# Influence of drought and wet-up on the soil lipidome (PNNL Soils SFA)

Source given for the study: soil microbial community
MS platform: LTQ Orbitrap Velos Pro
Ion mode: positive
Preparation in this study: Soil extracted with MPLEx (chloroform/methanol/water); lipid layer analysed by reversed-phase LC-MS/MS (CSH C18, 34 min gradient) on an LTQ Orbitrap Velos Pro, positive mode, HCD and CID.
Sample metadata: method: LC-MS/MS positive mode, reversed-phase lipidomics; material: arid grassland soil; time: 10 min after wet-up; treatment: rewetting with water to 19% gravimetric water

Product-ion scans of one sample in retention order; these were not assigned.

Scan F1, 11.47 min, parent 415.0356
275.108/27%
287.187/3%
288.180/2%
289.207/5%
290.159/4%
291.102/20%
293.264/2%
303.306/2%
326.923/55%
327.969/4%
331.055/4%
345.084/7%
346.037/3%
347.181/15%
355.264/5%
358.368/7%
359.165/65%
369.401/3%
371.294/4%
379.424/10%
382.386/4%
383.336/2%
387.330/2%
395.346/2%
396.322/100%
397.286/95%
398.264/5%
399.115/4%

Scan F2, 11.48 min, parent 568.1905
114.075/6%
137.072/6%
147.066/9%
149.045/11%
165.197/5%
223.063/34%
223.863/6%
233.883/5%
237.079/69%
266.999/10%
281.050/69%
285.008/8%
299.062/19%
341.017/16%
355.069/100%
371.100/12%
386.069/7%
387.110/6%
415.037/15%
452.871/7%
465.854/6%
515.154/6%

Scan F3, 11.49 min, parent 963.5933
283.112/9%
311.099/14%
424.178/18%
451.370/11%
469.373/7%
495.281/6%
513.318/95%
614.436/27%
632.416/18%
653.522/3%
723.462/2%
760.940/3%
761.543/29%
779.465/28%
800.602/2%
816.582/4%
834.587/3%
874.550/26%
892.551/100%
893.328/3%
918.675/3%
935.643/48%
945.633/39%

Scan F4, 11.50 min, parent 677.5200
227.142/4%
231.132/17%
245.167/12%
344.235/12%
358.250/8%
433.357/7%
447.368/12%
465.355/4%
536.507/2%
546.468/19%
550.371/3%
560.459/12%
563.892/10%
564.503/100%
565.154/3%
578.406/96%
579.137/2%
619.441/4%
641.613/2%
649.499/7%
658.834/6%
659.587/20%

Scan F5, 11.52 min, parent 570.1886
371.061/9%
372.121/10%
373.104/28%
502.403/3%
504.961/3%
519.358/4%
520.373/13%
521.099/100%
551.538/3%
552.505/19%
553.279/3%

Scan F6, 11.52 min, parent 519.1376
121.100/3%
135.116/2%
147.065/27%
148.052/2%
149.045/31%
163.061/6%
221.085/9%
223.062/4%
269.181/3%
278.907/3%
281.050/100%
299.061/35%
308.216/3%
310.172/3%
326.965/21%
341.019/11%
344.974/12%
359.028/6%
415.036/22%
415.812/2%
419.234/7%
437.847/3%
463.258/4%

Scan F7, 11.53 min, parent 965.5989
283.123/7%
311.079/11%
312.101/9%
424.239/11%
425.238/13%
452.354/9%
513.330/57%
514.310/79%
515.318/33%
614.435/9%
615.453/21%
616.451/13%
633.473/10%
634.522/8%
761.691/7%
762.589/23%
763.544/27%
780.582/18%
781.528/22%
875.599/14%
876.575/27%
892.846/7%
893.651/40%
894.578/100%
936.582/15%
937.658/49%
946.648/20%
947.720/56%

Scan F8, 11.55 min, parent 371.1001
135.116/2%
149.045/7%
247.095/3%
259.097/3%
266.998/100%
268.979/3%
281.050/10%
285.009/74%
299.062/6%
315.159/13%
353.138/3%
353.163/3%
355.069/90%

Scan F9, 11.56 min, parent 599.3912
219.041/11%
275.112/43%
291.082/10%
297.218/11%
315.106/63%
329.160/8%
331.102/44%
333.127/8%
347.246/7%
359.169/21%
371.210/27%
387.171/76%
391.175/35%
399.181/31%
431.247/8%
455.217/52%
457.265/8%
463.203/27%
475.256/23%
513.326/9%
514.328/8%
522.104/7%
523.388/10%
531.238/100%
563.445/12%
580.585/21%
581.442/87%
582.357/9%

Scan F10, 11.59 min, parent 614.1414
431.147/3%
451.232/4%
505.097/7%
563.079/2%
568.567/2%
577.619/2%
579.088/100%
586.485/2%
595.469/19%
596.468/35%
597.110/47%

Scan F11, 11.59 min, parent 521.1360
280.991/14%
281.983/6%
283.000/19%
301.042/2%
317.201/4%
329.190/4%
381.266/3%
385.151/6%
397.230/6%
417.061/8%
421.361/4%
431.118/2%
435.343/3%
437.271/4%
445.460/2%
447.419/3%
453.253/100%
461.309/3%
463.431/3%
464.241/5%
465.276/8%
485.484/8%
489.318/8%
493.360/3%
502.517/15%
503.400/69%
504.512/13%
505.195/51%

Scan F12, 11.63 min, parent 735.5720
411.383/2%
531.448/3%
565.471/2%
593.441/3%
595.401/2%
611.331/4%
619.530/2%
633.461/3%
647.412/2%
649.346/5%
666.736/3%
667.463/16%
675.640/4%
677.049/3%
677.659/19%
679.417/5%
689.608/5%
690.609/2%
691.579/3%
698.792/5%
699.588/15%
700.641/3%
703.605/3%
707.647/3%
716.803/33%
717.584/100%
718.542/8%
735.574/37%

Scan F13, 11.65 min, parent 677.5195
213.066/2%
231.124/18%
344.246/13%
447.363/12%
465.422/3%
546.433/14%
560.507/7%
564.404/100%
565.065/2%
578.426/53%
649.545/5%
659.501/6%

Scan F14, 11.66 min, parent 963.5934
283.114/8%
311.113/14%
423.489/2%
424.263/17%
451.372/10%
469.391/7%
495.287/8%
513.293/100%
540.455/2%
614.460/27%
632.387/19%
723.412/3%
761.488/36%
778.913/3%
779.545/26%
800.624/3%
816.675/4%
834.720/3%
874.556/27%
892.606/100%
893.621/2%
918.656/4%
935.087/2%
935.703/47%
945.672/40%

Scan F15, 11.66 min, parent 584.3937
135.022/5%
243.098/7%
343.273/6%
361.227/4%
365.326/5%
367.299/6%
379.175/12%
380.245/6%
393.209/23%
411.201/46%
415.381/4%
417.316/8%
433.269/6%
435.409/9%
443.368/6%
461.300/30%
479.309/28%
481.332/9%
497.767/4%
499.204/100%
515.422/7%
516.385/18%
547.507/4%
548.673/8%
549.422/14%
565.502/32%
566.477/81%
567.384/88%

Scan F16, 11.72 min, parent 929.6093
203.138/2%
249.168/5%
277.134/9%
390.261/10%
451.384/9%
461.320/4%
469.507/5%
479.339/77%
479.971/2%
614.446/21%
632.480/16%
653.648/2%
689.542/3%
727.546/32%
744.989/3%
745.615/28%
800.629/2%
816.630/7%
840.677/26%
858.038/10%
858.689/100%
884.592/3%
901.696/46%
911.705/39%

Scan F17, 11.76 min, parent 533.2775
177.085/7%
273.161/2%
275.087/5%
283.158/2%
329.186/3%
331.215/5%
339.225/2%
343.201/4%
397.178/8%
399.218/10%
407.260/4%
409.183/17%
411.211/3%
445.255/2%
447.252/4%
463.267/9%
465.262/100%
475.346/2%
477.299/8%
487.543/3%
497.488/4%
514.514/11%
515.370/45%
516.237/3%

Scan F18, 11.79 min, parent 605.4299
177.095/3%
329.154/3%
352.237/2%
395.302/3%
401.221/8%
411.506/3%
465.296/3%
479.300/2%
481.333/3%
525.341/3%
531.384/2%
533.388/3%
535.423/3%
536.514/4%
537.375/9%
545.483/3%
546.801/11%
547.427/100%
549.315/7%
559.536/2%
561.446/4%
563.582/2%
569.471/12%
573.363/3%
577.457/3%
586.682/20%
587.528/86%
588.432/27%

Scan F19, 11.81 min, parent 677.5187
213.093/3%
231.116/17%
344.245/13%
447.358/13%
465.309/2%
546.454/18%
560.551/5%
563.494/6%
564.481/100%
578.401/38%
641.598/2%
649.486/5%
658.818/3%
659.584/14%

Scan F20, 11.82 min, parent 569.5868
284.223/55%
285.238/100%
286.225/56%
293.070/2%
347.133/3%
349.226/2%
365.255/7%
375.186/2%
377.262/2%
413.404/2%
415.295/3%
427.408/4%
433.286/5%
443.387/3%
445.233/9%
481.423/4%
483.352/15%
485.352/2%
499.299/5%
500.585/7%
501.301/51%
502.289/3%
513.250/7%
533.320/7%
537.443/3%
541.402/4%
551.388/78%
552.332/7%

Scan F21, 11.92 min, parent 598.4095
135.171/4%
243.116/3%
277.141/3%
343.196/4%
365.232/3%
367.280/3%
393.216/24%
411.211/39%
417.293/6%
435.253/8%
443.252/7%
445.267/3%
447.242/5%
461.276/28%
478.766/3%
479.375/18%
495.257/8%
512.699/16%
513.346/100%
530.383/6%
537.424/4%
540.371/3%
542.415/4%
562.451/7%
563.411/10%
579.516/18%
580.514/76%
581.396/86%

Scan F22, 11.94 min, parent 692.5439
245.115/13%
246.158/4%
358.258/6%
438.303/6%
448.393/6%
560.573/4%
561.507/9%
578.581/30%
579.478/100%
634.437/5%
656.524/4%
664.502/6%
673.668/7%
674.604/64%
675.531/9%

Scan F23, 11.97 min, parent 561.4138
144.970/11%
176.978/100%
367.421/2%
493.407/4%
543.321/22%

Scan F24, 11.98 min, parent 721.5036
427.334/4%
513.185/3%
521.524/2%
563.204/2%
581.376/6%
585.427/4%
597.363/4%
619.408/12%
635.453/3%
637.431/5%
653.305/29%
657.616/2%
661.536/2%
663.595/4%
665.312/8%
675.558/5%
685.650/13%
693.588/3%
702.501/16%
703.583/100%
704.661/5%

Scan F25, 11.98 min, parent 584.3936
191.201/5%
243.182/4%
343.310/5%
349.369/3%
361.233/4%
379.245/12%
380.213/8%
393.249/37%
411.243/35%
415.361/4%
417.352/12%
433.340/4%
435.422/14%
443.400/13%
460.505/4%
461.351/55%
479.361/25%
481.395/8%
497.727/5%
499.236/99%
515.413/6%
516.398/11%
523.416/12%
548.489/8%
549.451/15%
565.633/36%
566.621/81%
567.426/100%

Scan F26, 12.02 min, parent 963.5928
283.114/10%
311.128/17%
423.668/3%
424.292/19%
451.390/12%
469.380/7%
495.304/8%
512.438/3%
513.330/100%
513.939/3%
540.456/3%
614.447/27%
632.441/23%
653.534/3%
703.572/3%
761.508/33%
778.860/3%
779.542/27%
800.628/3%
816.665/5%
834.627/4%
850.595/3%
874.604/34%
892.580/85%
918.751/4%
935.651/65%
944.821/2%
945.714/29%

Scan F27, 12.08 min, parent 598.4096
135.171/2%
343.222/3%
367.214/2%
393.239/10%
405.380/5%
411.297/24%
417.424/2%
435.313/4%
443.293/2%
445.399/3%
447.335/6%
461.381/12%
479.348/11%
495.400/6%
512.693/8%
513.362/100%
514.452/2%
530.425/3%
537.491/5%
562.565/6%
563.430/6%
579.648/10%
580.520/57%
581.400/55%

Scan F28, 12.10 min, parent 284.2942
98.118/11%
102.115/5%
105.126/10%
111.137/8%
115.101/10%
124.107/16%
154.026/5%
172.977/29%
177.113/10%
183.115/34%
185.225/19%
186.133/3%
191.007/6%
195.183/24%
199.215/12%
205.076/9%
212.980/8%
214.259/5%
216.041/6%
228.262/12%
228.917/14%
240.038/20%
243.125/23%
248.292/100%
249.159/15%
256.210/11%
266.251/87%
267.149/92%

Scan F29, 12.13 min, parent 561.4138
144.945/12%
176.963/100%
493.329/3%
542.558/3%
543.445/22%

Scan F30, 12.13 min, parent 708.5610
346.167/7%
411.444/2%
546.564/3%
568.376/4%
606.534/3%
607.428/6%
620.461/4%
637.382/2%
639.616/5%
640.421/12%
648.529/2%
650.461/6%
652.430/5%
662.591/7%
663.499/51%
664.369/4%
672.558/12%
673.593/5%
676.707/3%
680.553/3%
689.776/10%
690.631/100%
691.538/25%
708.572/45%
